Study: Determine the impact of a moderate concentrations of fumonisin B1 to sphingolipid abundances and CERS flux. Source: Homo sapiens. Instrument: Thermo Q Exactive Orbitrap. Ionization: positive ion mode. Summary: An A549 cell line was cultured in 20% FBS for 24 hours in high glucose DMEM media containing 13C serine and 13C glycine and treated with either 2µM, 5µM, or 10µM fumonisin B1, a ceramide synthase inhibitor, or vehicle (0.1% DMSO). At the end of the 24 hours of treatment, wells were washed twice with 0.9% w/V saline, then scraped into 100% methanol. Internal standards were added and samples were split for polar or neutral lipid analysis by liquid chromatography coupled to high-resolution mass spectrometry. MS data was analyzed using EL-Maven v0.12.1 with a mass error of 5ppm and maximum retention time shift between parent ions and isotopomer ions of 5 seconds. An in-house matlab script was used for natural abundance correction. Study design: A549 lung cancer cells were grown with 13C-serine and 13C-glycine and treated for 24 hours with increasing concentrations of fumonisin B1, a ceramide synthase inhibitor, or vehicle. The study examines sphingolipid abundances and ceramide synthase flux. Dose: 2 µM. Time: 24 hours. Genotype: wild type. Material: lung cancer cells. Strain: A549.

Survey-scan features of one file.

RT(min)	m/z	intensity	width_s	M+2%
11.09	1765.134	2.6e5	3	-
11.09	672.541	2.5e5	7	-
11.09	1481.892	1.8e5	4	-
11.10	759.338	1.8e6	5	-
11.10	868.591	6.8e5	6	-
11.10	1670.139	4.0e5	10	-
11.10	851.565	3.2e5	5	-
11.10	686.510	2.9e5	6	-
11.10	1647.143	2.8e5	6	-
11.10	615.535	1.4e6	5	-
11.10	892.591	1.0e6	5	-
11.10	760.202	6.6e5	6	44
11.10	834.526	4.9e5	8	-
11.10	875.565	4.1e5	4	-
11.10	736.585	2.3e5	6	-
11.10	844.585	2.2e5	4	-
11.10	833.573	1.8e5	3	-
11.10	657.235	1.8e5	3	-
11.11	715.575	1.4e6	5	15
11.11	688.491	8.4e5	9	-
11.11	712.491	5.6e5	6	-
11.11	713.495	4.1e5	4	-
11.11	1666.110	3.7e5	10	-
11.11	1818.167	2.1e5	2	-
11.11	897.547	1.6e5	4	-
11.12	838.538	7.6e5	9	-
11.12	826.559	6.0e5	7	-
11.12	750.564	5.7e5	6	-
11.12	1729.128	3.9e5	10	-
11.12	1643.110	2.4e5	10	-
11.12	744.545	2.0e5	4	-
11.13	793.559	1.8e6	13	-
11.13	742.538	1.3e6	13	-
11.13	724.321	1.1e6	5	-
11.13	935.562	9.6e5	6	24
11.13	741.347	4.0e5	4	-
11.13	760.265	3.4e5	5	-
11.13	796.550	3.3e5	7	-
11.13	1596.118	3.2e5	6	-
11.13	1689.102	2.1e5	5	-
11.13	1593.102	1.9e5	3	-
11.14	803.557	9.2e5	5	-
11.14	760.585	3.6e5	18	-
11.14	547.403	2.2e5	3	-
11.15	776.544	1.7e6	7	-
11.15	923.638	1.5e6	5	17
11.15	564.429	9.9e5	4	-
11.15	801.536	7.0e5	5	-
11.15	813.574	6.5e5	5	-
11.15	516.426	4.6e5	6	-
11.15	923.291	4.2e5	12	-
11.15	798.556	3.5e5	3	-
11.15	798.526	3.1e5	4	-
11.15	759.290	2.9e5	3	-
11.15	816.586	2.4e5	3	-
11.15	569.385	2.3e5	3	-
11.15	355.284	1.7e5	2	-
11.16	891.301	5.0e5	4	-
11.16	788.297	4.2e5	4	-
11.16	811.530	3.3e5	8	-
11.16	821.565	2.9e5	6	-
11.16	1569.098	2.4e5	5	-
11.16	798.279	1.8e5	3	-
11.16	818.531	1.7e5	3	-
11.16	820.538	1.6e5	3	-
11.17	914.612	1.1e6	4	28
11.17	753.524	9.8e5	11	-
11.17	756.327	7.6e5	4	-
11.17	874.275	7.5e5	5	-
11.17	826.537	5.1e5	7	-
11.17	1101.812	3.4e5	8	-
11.17	725.324	2.9e5	5	-
11.17	700.235	2.8e5	4	-
11.17	1208.799	2.5e5	4	-
11.17	563.540	1.9e5	3	-
11.17	762.507	1.0e6	6	-
11.17	838.559	8.0e5	7	-
11.17	741.523	7.3e5	5	-
11.17	1464.894	3.6e5	4	-
11.17	791.308	3.2e5	5	-
11.17	1572.120	3.1e5	6	-
11.17	863.550	2.8e5	4	-
11.17	589.555	2.7e5	7	-
11.17	1453.100	2.4e5	3	-
11.17	812.571	1.6e5	4	-
11.18	768.579	1.6e6	4	-
11.18	790.564	1.3e6	3	-
11.18	691.575	7.7e5	4	70
11.18	595.560	6.1e5	5	-
11.19	1481.922	5.0e5	4	40
11.19	894.607	4.5e5	7	-
11.20	878.569	1.3e6	5	-
11.20	802.369	4.1e5	4	-
11.21	617.550	7.7e5	7	-
11.21	734.570	7.6e5	5	-
11.21	1471.149	6.9e5	4	97
11.21	721.548	6.8e5	8	-
11.21	1614.129	4.8e5	6	-
11.21	1441.103	2.7e5	3	-
11.22	540.504	1.7e6	5	-
11.22	1426.137	1.1e6	3	59
11.22	688.528	6.4e5	9	-
11.22	748.542	3.4e5	9	-
11.22	1479.117	2.8e5	4	-
11.22	761.525	2.2e5	4	-
11.23	1421.107	1.3e6	3	62
11.23	1210.814	1.3e6	5	37
11.23	666.484	5.7e5	5	-
11.23	712.526	3.7e5	3	-
11.23	678.543	2.7e5	9	-
11.23	1592.148	1.6e6	4	94
11.23	1459.122	1.3e6	4	87
11.23	636.496	1.1e6	6	-
11.23	741.531	1.0e6	4	-
11.23	1434.109	1.0e6	6	75
11.23	685.565	9.7e5	6	61
11.23	762.543	4.3e5	9	-
11.23	642.554	4.1e5	9	-
11.23	1591.136	4.0e5	3	-
11.23	1512.143	3.7e5	5	-
11.23	1443.083	3.5e5	2	-
11.23	1615.132	3.4e5	6	-
11.23	1522.167	3.3e5	3	-
11.23	836.594	3.0e5	13	-
11.23	680.515	2.1e5	3	-
11.24	835.622	1.8e6	5	21
11.24	776.580	1.3e6	5	-
11.24	810.577	9.4e5	14	-
11.24	1486.133	7.8e5	5	-
11.24	914.583	6.5e5	4	-
11.24	919.610	4.6e5	10	-
11.24	1385.094	4.4e5	4	-
11.24	1429.138	4.3e5	3	-
11.25	1617.146	7.6e5	3	-
11.25	910.630	7.2e5	5	-
11.25	818.595	7.2e5	3	-
11.25	1520.136	6.9e5	4	-
11.25	764.543	6.1e5	6	-
11.25	1518.123	3.4e5	5	-
11.26	1433.106	1.2e6	6	-
11.26	714.506	1.0e6	9	-
11.26	641.550	8.7e5	10	-
11.26	695.630	5.3e5	5	-
11.26	1511.140	4.6e5	4	-
11.26	1590.130	4.0e5	8	-
11.27	1483.122	1.8e6	6	72
11.27	579.535	1.6e6	7	-
11.27	918.607	7.5e5	6	-
11.27	1448.123	4.0e5	4	-
11.27	661.528	3.8e5	4	-
11.27	901.580	3.6e5	6	-
11.28	1424.070	9.5e5	6	28
11.28	1510.085	5.7e5	4	-
11.28	741.347	5.1e5	4	-
11.28	1101.312	4.2e5	8	-
11.28	818.510	3.5e5	2	-
11.29	1560.101	1.1e6	5	-
11.29	1450.085	1.1e6	6	51
11.29	682.562	7.2e5	5	-
11.29	700.574	6.7e5	5	81
11.29	1434.053	4.8e5	3	-
11.29	750.543	2.8e5	7	-
11.29	1431.092	2.8e5	4	-
11.29	520.509	2.7e5	5	-
11.29	892.590	2.3e5	5	-
11.30	1619.109	6.2e5	2	-
11.30	1474.086	5.7e5	6	-
11.30	962.042	5.0e5	3	-
11.30	852.551	3.0e5	5	-
11.30	716.514	2.9e5	5	-
11.30	429.372	2.7e5	4	-
11.30	799.560	2.5e5	5	-
11.30	763.546	2.0e5	4	-
11.30	744.495	1.4e6	5	-
11.30	1669.126	7.6e5	3	-
11.30	1617.092	5.2e5	4	-
11.30	613.555	4.3e5	5	-
11.30	833.580	4.0e5	5	-
11.30	684.568	3.4e5	3	-
11.30	718.031	2.9e5	4	-
11.31	1571.111	1.6e6	3	-
11.31	597.487	1.1e6	5	-
11.31	1771.179	7.7e5	3	-
11.31	764.293	7.0e5	5	-
11.31	1646.129	6.7e5	3	-
11.31	1568.149	6.7e5	4	-
11.31	1795.178	6.1e5	2	-
11.31	341.305	4.5e5	9	-
11.31	640.587	4.2e5	6	-
11.31	1707.145	3.8e5	5	-
11.31	1446.047	2.8e5	5	-
11.32	1536.101	8.9e5	7	-
11.32	1475.088	6.6e5	5	-
11.32	802.368	5.7e5	6	-
11.32	657.235	5.4e5	6	-
11.32	676.527	5.4e5	7	-
11.32	1773.187	4.7e5	3	-
11.32	677.433	3.6e5	6	-
11.33	1456.889	1.1e6	5	73
11.33	998.289	1.0e6	6	86
11.33	1754.151	5.6e5	2	-
11.33	1634.130	3.7e5	4	-
11.34	1656.136	1.0e6	3	-
11.34	1573.118	1.0e6	5	-
11.34	681.578	6.5e5	5	-
11.34	664.491	6.0e5	4	-
11.34	598.491	5.5e5	5	-
11.34	1531.069	4.4e5	4	-
11.34	1645.128	3.6e5	5	-
11.35	738.542	1.4e6	6	-
11.35	1679.131	7.9e5	4	100
11.35	736.585	6.9e5	5	-
11.35	1611.135	6.1e5	6	-
11.36	1608.118	8.6e5	4	72
11.36	1101.812	6.9e5	3	-
11.36	721.459	6.6e5	5	-
11.36	837.535	5.2e5	4	-
11.36	368.388	4.1e5	4	-
11.37	760.628	7.1e5	4	-
11.37	1655.133	6.4e5	4	-
11.37	779.539	5.5e5	13	-
11.37	1496.091	5.0e5	4	-
11.37	1704.125	4.7e5	5	-
11.37	773.353	9.8e5	5	-
11.37	1580.113	6.2e5	4	105
11.37	737.588	5.2e5	4	-
11.37	519.139	5.0e5	3	-
11.38	503.108	1.5e6	5	29
11.38	835.589	1.3e6	6	-
11.38	542.541	1.2e6	4	-
11.38	1708.157	1.1e6	3	50
11.38	1550.117	8.0e5	9	-
11.38	1706.144	5.8e5	6	-
11.38	503.431	5.3e5	4	-
11.38	1086.089	5.3e5	2	-
11.38	1605.105	5.0e5	3	-
11.38	321.173	4.1e5	14	-
11.39	577.519	1.7e6	12	-
11.39	696.496	1.4e6	5	-
11.39	714.543	1.3e6	7	-
11.39	724.321	1.2e6	5	-
11.39	1483.908	1.2e6	7	-
11.39	1599.131	8.9e5	2	-
11.39	737.639	8.6e5	5	-
11.39	747.563	6.5e5	10	-
11.39	686.556	5.7e5	6	-
11.39	704.521	4.8e5	6	-
11.39	938.582	4.7e5	4	-
11.39	1607.113	4.4e5	3	-
11.39	506.442	2.4e5	4	-
11.40	1275.095	1.2e6	6	42
11.40	625.551	1.0e6	4	-
11.40	1622.130	7.4e5	8	-
11.40	1562.118	6.6e5	5	-
11.40	415.036	5.5e5	4	-
11.41	1477.104	1.5e6	7	-
11.41	874.273	9.1e5	2	-
11.42	1522.107	1.8e6	7	82
11.42	404.389	9.0e5	4	-
11.42	937.578	8.1e5	4	-
11.42	702.507	7.0e5	11	-
11.43	792.329	1.5e6	4	-
11.43	743.543	1.4e6	4	-
11.43	754.252	1.3e6	4	-
11.43	370.355	9.9e5	5	-
11.43	764.292	9.7e5	5	-
11.43	840.575	8.8e5	7	-
11.43	531.462	7.5e5	12	-
11.43	608.598	6.3e5	3	-
11.43	842.582	5.7e5	4	-
11.43	610.613	4.9e5	4	-
11.43	517.447	4.2e5	9	-
11.44	767.532	1.5e6	5	-
11.44	1647.141	5.8e5	9	-
11.44	521.529	1.8e6	5	-
11.44	1476.100	1.7e6	7	-
11.44	1496.068	1.6e6	5	-
11.44	1440.895	1.4e6	4	-
11.44	591.571	6.2e5	6	-
11.44	790.607	5.9e5	6	-
11.45	1457.922	1.2e6	5	96
11.45	538.556	8.8e5	4	-
11.45	1443.905	8.0e5	3	-
11.45	1635.144	6.8e5	5	-
11.45	1469.115	6.7e5	7	-
11.45	836.538	6.4e5	6	-
11.45	845.591	5.9e5	7	-
11.45	663.453	5.7e5	9	-
11.45	633.572	4.0e5	9	-
11.46	811.288	1.4e6	9	45
11.46	727.574	1.3e6	6	-
11.46	891.596	9.2e5	7	-
11.46	712.489	8.1e5	7	-
11.46	1455.111	6.9e5	3	-
11.46	830.522	4.1e5	5	-
11.47	1482.905	1.5e6	5	-
11.47	903.596	1.0e6	5	-
11.47	1623.141	8.3e5	6	-
11.47	1590.140	8.2e5	6	-
11.47	737.568	5.6e5	10	-
11.47	1549.114	5.4e5	6	-
11.47	679.448	4.8e5	4	-
11.48	752.523	1.4e6	7	-
11.48	1442.900	1.1e6	4	-
11.48	695.461	6.1e5	5	-
11.48	569.299	5.0e5	7	-
11.49	632.569	1.7e6	8	-
11.49	702.543	9.7e5	7	-
11.49	744.045	9.7e5	7	-
11.49	1109.319	8.3e5	5	-
11.49	623.386	7.9e5	5	-
11.49	1460.930	7.2e5	4	-
11.49	887.584	5.5e5	4	-
11.49	910.628	4.4e5	3	-
11.50	796.261	1.6e6	6	-
11.50	1486.081	1.5e6	5	-
11.50	729.579	8.7e5	4	-
11.50	1484.071	5.1e5	7	-
11.50	729.526	3.3e5	4	-
11.51	772.301	7.8e5	3	-
11.51	1488.892	6.3e5	5	-
11.51	1237.815	6.3e5	4	96
11.51	835.220	4.5e5	4	-
11.51	886.581	1.0e6	5	-
11.51	768.268	6.7e5	3	-
11.51	1649.152	3.5e5	5	-
11.51	762.600	3.2e5	4	-
11.52	522.597	1.0e6	10	-
11.52	831.586	7.3e5	4	-
11.52	753.526	6.3e5	9	-
11.52	1135.333	3.1e5	4	-
11.53	1263.831	1.8e6	3	48
11.53	1551.130	1.4e6	7	-
11.53	797.266	5.7e5	5	-
11.53	844.526	5.0e5	3	-
11.53	663.454	2.9e5	3	-
11.54	651.567	1.9e6	4	-
11.54	816.575	1.3e6	7	-
11.54	757.055	8.4e5	4	-
11.54	776.558	7.8e5	5	-
11.54	810.587	7.2e5	3	-
11.54	834.220	5.4e5	5	-
11.54	1599.129	4.9e5	5	-
11.55	1449.073	1.5e6	5	49
11.55	1612.132	9.1e5	5	-
11.55	1554.139	5.5e5	7	-
11.56	1509.083	6.2e5	4	82
11.56	744.318	5.0e5	5	-
11.56	860.334	4.3e5	3	-
11.57	1470.907	8.2e5	4	-
11.57	786.503	7.3e5	5	-
11.58	1476.090	1.7e6	7	-
11.58	1448.069	1.7e6	5	-
11.58	663.417	1.5e6	4	-
11.58	821.528	7.9e5	7	-
11.58	843.308	7.5e5	11	-
11.58	586.438	1.5e6	4	-
11.58	1546.083	1.0e6	5	-
11.58	1562.114	7.9e5	4	-
11.58	619.566	6.7e5	8	-
11.58	698.264	5.8e5	5	-
11.58	1160.339	5.4e5	6	-
11.59	1454.059	1.3e6	3	-
11.59	466.535	9.3e5	5	-
11.59	731.425	8.3e5	7	-
11.59	753.563	6.4e5	10	-
11.59	739.509	6.0e5	9	-
11.59	782.063	4.2e5	3	-
11.60	1102.812	6.9e5	6	-
11.60	1473.111	6.0e5	6	-
11.60	1101.312	4.9e5	13	-
11.60	1529.084	3.3e5	5	-
11.61	744.494	1.6e6	6	-
11.61	820.525	1.6e6	6	-
11.61	1319.611	1.1e6	4	-
11.61	1438.029	9.8e5	4	-
11.61	1482.044	7.8e5	4	-
11.61	1448.109	7.6e5	5	-
11.61	1341.592	7.2e5	4	-
11.61	884.607	5.7e5	9	-
11.61	1336.635	5.0e5	2	-
11.61	1446.025	4.0e5	4	-
11.62	752.559	1.0e6	14	-
11.62	1472.068	7.8e5	8	-
11.62	773.354	6.9e5	3	-
11.62	735.656	3.7e5	4	-
11.63	1450.121	1.4e6	3	-
11.63	738.504	1.2e6	7	-
11.63	1474.123	8.1e5	8	-
11.63	1572.101	7.4e5	6	-
11.63	788.556	7.1e5	4	-
11.63	1480.035	7.1e5	5	-
11.63	907.611	4.7e5	10	-
11.63	856.321	4.7e5	6	-
11.63	811.288	4.6e5	2	-
11.63	1444.018	3.6e5	3	-
11.64	788.296	1.6e6	5	-
11.64	1457.040	1.2e6	3	-
11.64	1462.028	1.2e6	4	93
11.64	1483.046	7.6e5	4	-
